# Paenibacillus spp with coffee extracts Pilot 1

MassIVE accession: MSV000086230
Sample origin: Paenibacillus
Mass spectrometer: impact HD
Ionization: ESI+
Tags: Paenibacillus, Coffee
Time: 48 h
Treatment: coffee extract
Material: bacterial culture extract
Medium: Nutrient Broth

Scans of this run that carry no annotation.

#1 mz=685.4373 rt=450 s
64.944(1)|104.966(1)|172.959(1)|176.043(1)|214.949(2)|254.964(1)|268.980(1)|325.153(1)|519.262(1)|683.559(1)|685.437(100)

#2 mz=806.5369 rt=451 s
764.192(37)|764.528(39)|764.862(28)|765.014(7)|765.198(13)|765.263(14)|765.523(11)|765.762(4)|766.016(3)|769.018(2)|776.517(3)|782.866(18)|783.203(24)|783.540(92)|783.874(100)|784.209(65)|784.541(35)|784.877(16)|785.217(5)|787.527(2)|787.776(3)|790.532(4)|790.779(13)|791.033(8)|791.283(7)|791.540(4)|791.782(2)|802.214(3)|802.546(10)|802.788(5)|802.886(41)|803.222(52)|803.555(37)|803.891(18)|804.231(10)|804.558(5)

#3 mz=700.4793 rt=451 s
157.101(4)|172.957(2)|186.977(2)|214.952(3)|226.938(2)|228.966(2)|240.953(4)|254.968(4)|268.981(2)|371.228(3)|459.201(2)|663.708(2)|677.699(2)|681.699(2)|684.958(3)|685.203(2)|685.455(3)|696.823(2)|696.966(3)|697.142(2)|697.469(2)|698.488(6)|698.588(2)|698.976(6)|700.480(100)

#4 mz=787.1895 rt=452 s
764.192(31)|764.527(38)|764.861(29)|765.194(13)|765.528(7)|783.201(5)|783.539(68)|783.874(100)|784.208(74)|784.543(35)|784.876(13)|785.212(5)

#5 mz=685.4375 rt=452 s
104.965(1)|172.958(1)|186.976(1)|214.948(1)|228.967(1)|230.927(1)|240.956(1)|383.144(1)|519.260(2)|685.436(100)

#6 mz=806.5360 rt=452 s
764.191(35)|764.526(35)|764.860(17)|765.008(6)|765.198(11)|765.267(9)|765.520(14)|765.767(9)|766.013(4)|766.263(2)|769.014(2)|782.870(17)|783.200(18)|783.537(88)|783.873(100)|784.208(66)|784.542(39)|784.880(12)|785.210(6)|787.526(3)|790.531(6)|790.781(9)|791.033(9)|791.286(7)|791.533(3)|791.777(3)|802.545(7)|802.783(5)|802.887(46)|803.028(4)|803.222(62)|803.553(43)|803.889(22)|804.223(10)|804.555(5)|804.788(3)

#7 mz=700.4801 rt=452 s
157.099(2)|172.959(6)|186.975(6)|209.926(2)|214.950(4)|226.933(2)|228.967(2)|240.951(7)|254.969(4)|268.983(2)|439.261(2)|627.278(2)|681.481(2)|684.950(3)|685.457(4)|686.484(2)|697.224(2)|697.458(4)|698.496(3)|700.480(100)

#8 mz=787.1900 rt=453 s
764.192(27)|764.526(33)|764.861(24)|765.195(13)|765.528(6)|783.202(4)|783.539(70)|783.874(100)|784.208(73)|784.542(35)|784.878(14)|785.214(5)|785.545(2)

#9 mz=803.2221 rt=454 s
754.505(3)|764.193(7)|764.524(12)|764.858(6)|765.015(5)|765.193(3)|765.264(8)|765.517(9)|765.769(5)|766.014(4)|768.505(2)|774.193(2)|778.867(5)|779.206(2)|779.527(4)|782.867(11)|783.199(16)|783.539(89)|783.874(100)|784.208(62)|784.543(28)|784.876(11)|785.211(4)|790.526(5)|790.784(9)|791.032(6)|791.278(3)|791.533(3)|799.552(5)|799.886(3)|801.538(23)|803.221(59)

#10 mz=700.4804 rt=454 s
104.964(6)|157.100(5)|172.961(2)|184.867(2)|214.950(5)|226.931(2)|228.973(3)|240.948(3)|254.969(6)|268.988(2)|525.353(3)|663.199(2)|684.450(2)|684.963(3)|685.460(3)|685.956(2)|686.114(2)|697.134(3)|698.475(5)|700.480(100)

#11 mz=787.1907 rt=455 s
764.192(25)|764.527(31)|764.862(19)|765.198(10)|765.529(5)|783.202(4)|783.539(65)|783.875(100)|784.209(70)|784.544(36)|784.878(15)|785.213(5)

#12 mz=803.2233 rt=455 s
754.511(2)|764.191(7)|764.530(11)|764.863(4)|765.013(4)|765.193(4)|765.262(8)|765.513(7)|765.762(4)|766.017(2)|768.515(2)|768.772(2)|769.271(3)|773.524(2)|779.206(2)|779.532(4)|780.024(3)|782.867(12)|783.201(16)|783.541(98)|783.875(100)|784.209(59)|784.544(25)|784.875(13)|785.211(3)|790.532(5)|790.785(8)|791.032(6)|791.286(4)|791.532(2)|799.219(2)|799.552(10)|799.757(2)|799.892(4)|801.541(20)|803.223(71)
